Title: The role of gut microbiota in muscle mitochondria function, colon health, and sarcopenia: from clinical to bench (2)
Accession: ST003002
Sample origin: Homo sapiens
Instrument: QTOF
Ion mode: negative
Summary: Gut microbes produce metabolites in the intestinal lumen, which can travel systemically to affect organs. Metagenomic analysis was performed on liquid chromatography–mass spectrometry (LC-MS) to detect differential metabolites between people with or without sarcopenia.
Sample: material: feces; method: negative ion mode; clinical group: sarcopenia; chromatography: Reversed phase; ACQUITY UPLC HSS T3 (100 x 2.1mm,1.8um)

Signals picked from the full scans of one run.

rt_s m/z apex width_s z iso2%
265 245.139 1.9e3 3 - -
265 187.098 1.5e4 3 1 -
265 289.111 8.3e3 3 1 -
267 219.846 6.0e3 38 - -
268 367.212 4.4e3 3 1 -
268 487.236 1.9e3 3 1 -
269 381.191 3.6e3 3 1 -
269 235.139 5.4e3 3 1 -
270 269.045 3.2e3 6 1 -
270 121.029 2.7e3 3 - -
272 243.030 8.4e3 5 1 -
272 241.014 5.2e3 4 1 -
273 213.019 2.0e3 4 - -
274 603.319 3.8e3 3 1 -
275 159.102 4.8e3 25 1 -
276 271.191 1.9e3 3 - -
276 295.886 2.1e3 4 - -
277 91.056 1.2e5 3 1 -
277 317.150 2.0e4 3 1 -
277 135.046 4.1e3 3 1 -
277 293.079 2.8e3 3 1 -
278 245.139 6.9e3 3 1 -
279 445.189 2.0e3 3 1 -
280 255.822 4.4e3 37 - -
280 257.129 3.4e3 6 1 -
281 257.819 4.4e3 38 - -
283 691.296 3.9e3 3 1 10
284 243.124 3.9e3 3 1 -
284 589.303 1.7e5 5 1 5
284 652.297 1.9e4 4 1 6
284 687.269 5.2e3 5 1 13
284 625.278 3.9e3 5 1 35
284 545.311 2.1e3 5 1 -
285 317.150 1.1e4 3 1 -
285 380.146 4.3e3 3 1 -
285 199.098 3.1e3 4 1 -
287 289.111 2.8e3 6 1 -
288 417.158 2.8e3 4 1 -
291 407.280 7.6e4 3 1 2
291 443.256 1.6e4 3 1 26
291 470.275 1.1e4 3 1 4
291 815.565 3.7e3 2 1 12
291 568.120 2.3e3 3 1 96
292 661.286 4.1e3 3 1 8
296 301.145 1.5e5 3 1 1
296 364.140 7.1e4 3 1 2
296 337.121 4.4e4 3 1 25
296 61.989 1.3e4 4 - -
296 461.985 9.7e3 3 1 91
296 426.009 4.9e3 4 1 62
296 415.137 4.0e3 3 1 -
296 399.111 3.7e3 3 1 -
296 465.980 2.3e3 4 1 -
296 346.129 2.1e3 4 1 -
298 253.050 6.9e3 3 1 -
298 536.322 2.6e3 3 1 -
301 227.035 1.7e4 4 1 -
301 255.066 3.1e3 3 1 -
301 387.876 2.0e3 4 1 99
301 160.842 5.3e3 58 - -
302 201.113 5.6e3 6 1 -
302 407.280 1.8e4 3 1 3
302 443.256 3.6e3 3 1 35
303 603.319 2.6e3 7 1 -
304 162.839 4.8e3 59 - -
305 193.087 1.9e3 3 - -
306 485.214 2.1e3 4 1 -
308 199.805 4.5e3 126 - -
308 359.170 2.5e3 3 1 -
308 487.235 2.0e3 4 1 -
309 305.081 3.1e4 3 1 3
309 257.819 5.3e3 46 - -
311 219.845 6.3e3 46 - -
311 255.822 4.9e3 47 - -
311 395.209 4.1e3 3 1 -
311 115.077 3.1e3 3 - -
311 209.949 1.8e3 17 1 -
313 171.103 2.1e3 37 - -
314 405.264 2.3e4 3 1 -
314 441.240 3.3e3 3 1 -
316 197.808 9.7e3 126 - -
316 195.811 8.9e3 125 - -
317 407.280 1.7e5 3 1 2
317 443.257 6.1e4 3 1 22
317 815.566 3.8e4 2 1 7
317 470.275 1.7e4 3 1 4
317 61.989 9.4e3 4 - -
317 568.120 5.2e3 4 1 86
317 532.144 2.7e3 4 1 66
317 492.257 2.3e3 3 1 -
317 385.185 2.2e3 4 1 -
318 373.186 3.6e3 4 1 -
319 127.077 4.9e3 3 - -
319 464.301 2.8e3 3 1 -
319 393.194 4.5e3 4 - -
320 398.200 4.0e3 3 1 -
321 149.061 3.0e4 3 1 -
323 173.118 6.6e3 26 - -
323 273.077 2.7e3 3 1 -
325 343.212 1.9e3 3 1 -
326 221.843 3.8e3 47 - -
327 209.949 2.2e3 11 - -
330 405.264 7.3e4 3 1 -
330 441.241 1.8e4 3 1 24
330 465.285 1.5e4 3 1 4
330 811.534 9.3e3 2 1 10
330 566.104 1.9e3 3 1 101
331 387.202 7.8e3 4 1 -
331 468.258 2.0e3 3 1 -
333 587.324 2.3e3 4 1 -
335 535.337 3.7e3 3 1 -
336 209.949 2.5e3 11 1 -
336 276.160 2.4e3 3 1 -
336 219.978 2.0e3 58 - -
337 215.129 3.6e3 3 - -
338 369.173 2.9e3 4 1 -
339 170.997 3.4e3 3 - -
339 413.199 1.9e3 3 1 -
339 345.228 1.6e4 3 1 -
340 403.249 2.8e3 5 - -
340 225.113 2.3e3 3 1 -
340 403.267 2.1e3 6 1 -
341 217.003 3.2e3 66 - -
342 487.235 3.2e3 4 1 8
344 204.100 6.1e3 4 1 -
344 532.143 3.1e3 5 1 -
345 492.257 4.8e3 5 1 -
345 815.568 4.8e5 3 1 11
345 407.281 2.7e5 4 1 2
345 470.276 1.8e5 3 1 2
345 443.257 1.8e5 4 1 25
345 61.989 2.7e4 4 - -
345 837.547 5.8e3 3 1 11
345 568.120 5.5e3 5 1 91
345 505.247 2.7e3 4 1 -
345 507.204 2.3e3 2 1 -
346 445.188 3.0e3 3 1 -
346 534.141 2.0e3 5 - -
347 227.129 4.7e3 5 1 -
347 465.238 2.3e3 6 - -
347 813.550 9.8e3 3 1 -
348 468.259 5.8e3 3 1 -
348 242.176 4.1e3 3 1 -
349 522.306 3.2e3 3 1 -
350 465.285 7.7e3 3 1 -
351 536.322 2.6e4 3 1 4
351 485.220 1.4e4 3 1 -
351 360.108 7.4e3 3 1 -
351 297.113 3.4e3 3 1 -
351 333.089 2.5e3 3 1 34
352 551.394 2.4e3 3 1 -
352 527.349 2.0e3 3 1 36
352 554.368 1.8e3 3 1 -
353 405.264 4.2e4 3 1 -
353 441.240 1.0e4 3 1 -
353 813.548 2.0e3 3 1 -
353 329.233 7.6e3 4 1 -
353 392.228 2.5e3 4 1 -
354 465.212 9.7e3 3 1 -
354 520.326 2.6e3 3 1 -
355 508.327 3.3e3 3 1 -
356 403.248 6.4e3 3 1 -
358 219.845 5.0e3 15 - -
358 221.843 3.3e3 15 - -
358 945.539 2.4e3 3 1 -
359 487.236 1.1e4 4 1 6
359 981.516 2.6e3 3 1 45
360 187.134 5.1e3 28 1 -
360 257.819 4.2e3 15 - -
360 255.822 4.2e3 15 - -
360 209.949 2.6e3 7 1 20
360 413.199 2.4e3 4 1 -
360 185.118 2.0e3 37 - -
364 229.145 7.9e5 3 1 1
364 211.134 2.9e4 3 1 -
364 251.126 1.3e4 4 1 -
364 330.086 6.6e3 4 1 -
364 354.009 6.6e3 4 1 53
364 314.120 5.1e3 3 1 -
364 167.144 5.1e3 4 1 -
364 389.985 4.0e3 4 1 92
364 481.276 3.9e3 3 1 -
364 497.242 3.4e3 3 1 -
365 487.236 8.6e3 4 - -
367 257.082 4.9e3 3 1 -
368 624.337 2.0e3 3 1 -
371 407.280 1.0e5 3 1 2
371 443.256 3.4e4 3 1 23
371 815.566 2.7e4 2 1 8
371 161.036 1.7e4 4 1 -
371 470.275 1.5e4 3 - -
371 568.120 3.5e3 3 1 89
371 485.184 1.9e3 3 1 -
372 471.242 2.0e5 5 1 3
375 219.845 4.1e3 46 1 58
375 255.821 3.8e3 46 - -
378 568.102 2.3e3 6 1 -
379 405.265 1.5e5 4 1 2
379 811.535 6.6e4 4 1 8
379 441.241 5.2e4 4 1 23
379 468.259 1.2e4 3 - -
379 61.989 9.8e3 4 - -
379 490.241 2.4e3 5 1 -
379 877.510 2.3e3 4 1 17
380 519.342 2.8e3 3 1 11
381 566.104 2.6e3 6 - -
381 465.285 2.4e4 3 1 5
381 570.341 4.2e3 3 1 -
384 367.158 1.7e4 4 1 4
385 471.243 3.5e5 4 1 4
385 493.223 3.2e3 5 1 -
385 403.248 4.2e3 3 1 -
385 463.269 2.2e3 4 1 -
390 487.236 1.7e4 4 1 7
391 217.003 3.1e3 48 - -
393 385.132 1.9e3 4 1 -
396 467.300 6.8e3 3 1 7
396 443.256 3.2e3 3 1 27
396 407.279 4.7e3 3 1 -
396 470.273 2.1e3 3 - -
400 493.223 2.4e3 6 1 -
400 471.242 1.6e5 4 1 4
400 520.327 1.5e4 3 1 4
401 239.059 6.1e3 3 1 -
401 223.028 4.8e3 3 - -
401 473.302 2.6e3 3 1 28
401 255.159 2.2e3 3 1 -
401 497.347 4.0e3 3 1 -
402 467.209 2.7e3 5 1 -
403 199.134 1.9e3 31 1 -
404 209.949 2.9e3 26 - -
404 375.184 2.1e3 7 1 -
404 201.149 6.3e3 26 - -
406 219.977 2.4e3 48 - -
407 492.332 3.1e3 3 - -
408 399.147 5.2e3 4 1 7
412 405.264 3.7e3 4 1 -
412 568.120 2.5e3 6 1 101
413 520.327 8.1e3 3 1 7
413 468.259 7.3e3 4 - -
413 369.173 4.8e3 4 1 7
413 441.240 2.8e3 4 1 -
413 815.568 5.2e5 3 1 12
413 470.276 1.7e5 3 1 3
413 443.257 1.5e5 4 1 24
413 469.226 1.0e5 8 1 -
413 877.512 3.9e4 3 1 -
413 813.551 3.6e4 3 1 -
413 61.989 2.8e4 4 - -
414 407.280 1.4e5 5 1 2
414 837.547 5.1e3 4 1 13
414 879.525 1.8e4 4 1 9
414 507.204 9.8e3 3 1 9
415 799.570 3.4e3 5 1 12
415 391.285 5.8e3 6 1 -
415 479.300 3.1e3 4 1 -
415 492.256 2.3e3 6 1 -
417 219.845 2.1e3 8 - -
418 257.819 2.2e3 7 - -
418 255.821 1.9e3 8 - -
418 465.321 2.2e3 4 1 -
418 556.218 2.0e3 6 1 -
419 471.242 2.9e5 6 1 4
420 427.215 1.9e3 6 1 -
420 485.290 8.1e3 3 1 -
422 257.176 2.4e3 3 1 -
423 197.808 6.6e3 68 - -
424 553.319 9.0e3 4 1 8
425 783.578 1.8e5 3 1 8
425 391.285 8.2e4 4 1 2
425 427.262 5.8e4 3 1 23
425 451.306 4.3e4 4 1 3
425 491.209 5.2e3 2 1 -
425 454.279 3.9e3 4 1 -
425 476.262 3.2e3 4 1 -
425 552.125 3.1e3 4 1 89
425 799.570 1.9e3 4 1 -
426 160.842 3.3e3 68 - -
427 199.805 3.7e3 68 - -
429 448.305 2.1e3 3 1 -
430 589.301 5.0e3 4 1 -
430 627.293 2.7e3 4 1 33
430 591.317 1.2e4 3 1 6
430 654.312 6.7e3 3 1 6
431 217.003 2.3e3 22 - -
432 267.123 3.4e3 3 1 -
434 195.811 5.9e3 68 - -
434 389.269 6.8e4 4 1 -
434 779.544 8.3e3 3 1 14
434 427.215 7.0e3 4 1 6
435 425.246 3.1e3 3 1 -
435 554.347 2.3e3 3 - -
437 359.189 1.6e4 5 1 4
437 215.165 1.1e4 6 1 -
441 554.347 5.0e3 3 1 7
443 389.269 1.3e4 3 1 -
443 425.245 2.5e3 3 1 38
445 359.189 1.6e4 3 1 3
447 454.279 3.5e3 3 1 -
448 391.285 4.9e4 4 - -
448 506.347 5.6e3 3 1 -
449 783.575 1.3e4 3 1 9
449 451.305 5.9e3 3 1 6
450 781.560 1.6e4 3 1 -
450 389.269 3.5e4 3 1 -
450 779.545 1.4e4 2 1 -
450 449.290 1.2e4 3 1 -
450 425.246 8.6e3 3 1 -
450 489.193 2.5e3 3 1 -
452 471.243 7.1e5 14 1 5
452 943.489 6.7e3 6 1 18
452 965.470 5.3e3 12 1 21
453 391.285 5.8e4 3 1 2
453 427.261 2.5e4 3 1 23
453 783.575 1.1e4 3 1 -
453 493.223 4.5e3 18 1 -
453 491.209 2.1e3 6 1 -
453 556.218 2.0e3 20 - -
455 437.240 1.1e4 3 1 -
455 61.989 1.0e4 4 - -
455 846.491 8.5e3 3 1 11
455 410.220 1.9e3 3 1 41
459 424.246 5.6e3 3 - -
459 389.269 8.3e4 4 1 -
459 779.545 4.1e4 3 1 9
459 425.246 7.3e3 3 1 23
459 489.193 4.5e3 2 1 -
459 449.290 4.3e3 4 1 -
459 115.921 1.8e3 5 - -
460 501.321 1.5e4 3 1 5
462 157.123 2.6e3 3 - -
464 313.238 6.1e3 3 1 -
465 436.336 1.9e3 3 - -
468 387.253 2.0e4 3 1 -
468 447.310 2.1e3 6 1 -
468 423.229 1.9e3 3 1 27
468 438.261 2.1e3 3 1 -
468 219.977 2.0e3 26 - -
470 313.238 6.9e3 3 1 -
471 217.003 2.7e3 26 - -
472 171.139 2.4e3 21 - -
472 389.269 6.2e3 4 1 -
475 229.181 3.9e3 23 - -
478 453.231 8.2e4 5 1 -
478 269.045 1.9e4 4 1 -
480 438.262 3.0e4 4 1 3
481 243.196 3.2e3 4 1 -
483 243.899 5.8e3 5 - -
483 209.949 1.2e4 4 1 14
483 216.880 3.1e3 5 - -
484 535.400 1.9e5 3 1 3
484 511.356 1.3e5 3 1 26
484 951.763 1.2e4 3 1 12
484 963.726 5.1e3 3 1 16
484 225.926 3.8e3 3 - -
484 538.373 3.5e3 3 1 -
484 475.378 2.9e3 3 1 -
484 487.341 2.1e3 3 1 -
484 245.895 2.0e3 5 - -
484 218.876 2.0e3 4 - -
484 146.966 2.5e3 4 - -
486 867.671 6.0e4 2 1 9
486 575.303 1.9e3 5 1 -
487 476.263 3.2e3 5 1 -
487 783.578 2.5e5 3 1 8
487 491.210 5.3e4 2 1 5
487 391.285 5.0e4 4 1 2
487 805.558 5.8e3 3 1 10
487 115.921 2.8e3 7 - -
487 454.279 2.7e3 3 1 -
488 427.262 4.4e4 3 1 22
488 451.306 2.3e4 4 1 4
489 438.262 7.9e4 3 1 2
489 877.529 2.1e3 2 1 -
489 538.186 2.0e3 4 1 -
491 535.399 4.1e3 4 1 -
492 219.977 1.9e3 7 - -
493 243.196 1.9e3 7 - -
494 209.949 2.1e3 4 - -
497 476.264 3.4e3 2 - -
498 783.578 4.0e5 3 1 10
498 391.285 1.5e5 5 1 2
498 427.262 1.1e5 4 1 22
498 454.280 2.8e4 4 1 4
498 61.989 1.7e4 6 - -
498 805.558 7.7e3 3 1 10
498 491.210 1.0e5 3 1 5
498 515.303 2.8e3 5 1 11
499 434.266 2.1e3 3 1 -
500 781.560 2.2e4 2 1 -
500 115.921 3.6e3 7 - -
500 161.914 2.0e3 7 - -
500 489.195 7.7e3 2 1 -
501 425.245 1.1e4 3 1 -
501 452.264 8.3e3 3 1 -
501 779.544 2.1e3 3 1 -
501 436.337 1.5e5 4 1 6
501 499.332 6.7e4 3 1 7
501 536.261 4.1e4 3 1 11
501 873.679 2.0e4 3 - -
